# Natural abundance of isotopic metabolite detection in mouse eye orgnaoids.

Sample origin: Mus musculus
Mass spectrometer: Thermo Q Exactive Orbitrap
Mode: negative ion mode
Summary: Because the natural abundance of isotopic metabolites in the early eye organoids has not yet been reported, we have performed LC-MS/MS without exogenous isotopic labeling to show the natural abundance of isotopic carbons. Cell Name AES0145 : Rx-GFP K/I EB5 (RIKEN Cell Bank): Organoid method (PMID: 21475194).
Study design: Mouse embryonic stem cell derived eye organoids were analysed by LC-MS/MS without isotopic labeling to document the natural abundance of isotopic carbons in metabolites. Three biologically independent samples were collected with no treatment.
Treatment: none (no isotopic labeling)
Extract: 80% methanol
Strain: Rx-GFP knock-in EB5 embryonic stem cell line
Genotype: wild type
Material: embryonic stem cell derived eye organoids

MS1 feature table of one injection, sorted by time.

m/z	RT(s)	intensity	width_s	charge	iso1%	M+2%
91.051	353	9.5e5	14	-	-	-
88.041	358	2.4e6	12	-	-	-
92.929	363	1.8e6	10	-	-	-
94.926	363	1.2e6	12	-	-	-
92.035	370	6.2e6	12	-	-	-
108.902	372	1.1e6	28	-	-	-
65.014	372	9.3e5	19	-	-	-
88.041	373	3.4e6	7	1	8	3
89.025	375	6.2e7	12	-	-	-
87.009	375	1.4e6	14	-	-	-
88.041	377	4.6e6	14	1	6	2
91.051	377	1.1e6	36	-	-	-
105.038	379	2.8e6	62	-	-	-
94.926	379	1.6e6	19	-	-	-
92.929	380	2.5e6	53	-	-	-
60.017	380	1.1e6	10	-	-	-
73.030	380	9.4e5	14	-	-	-
132.886	384	1.3e6	31	-	-	-
89.025	387	7.2e7	28	-	-	-
88.041	387	3.7e6	9	-	-	-
70.946	389	1.3e6	10	-	-	-
72.943	389	9.1e5	24	-	-	-
72.943	403	9.9e5	7	-	-	-
108.902	403	8.9e5	15	-	-	-
72.943	404	1.1e6	17	-	-	-
89.025	408	8.9e7	7	-	-	-
92.035	411	1.4e7	34	-	-	-
72.943	411	1.4e6	10	-	-	-
89.025	413	1.4e8	10	-	-	-
140.976	413	1.4e6	50	-	-	-
142.973	414	1.4e6	43	-	-	-
105.038	421	2.0e6	8	-	-	-
72.943	421	1.3e6	7	-	-	-
195.976	421	1.2e6	45	-	-	-
193.979	421	9.3e5	52	-	-	-
90.028	424	4.3e6	13	-	-	-
87.973	429	1.0e6	48	-	-	-
70.946	431	2.1e6	13	-	-	-
72.943	431	1.4e6	18	-	-	-
130.889	434	5.1e6	11	1	11	36
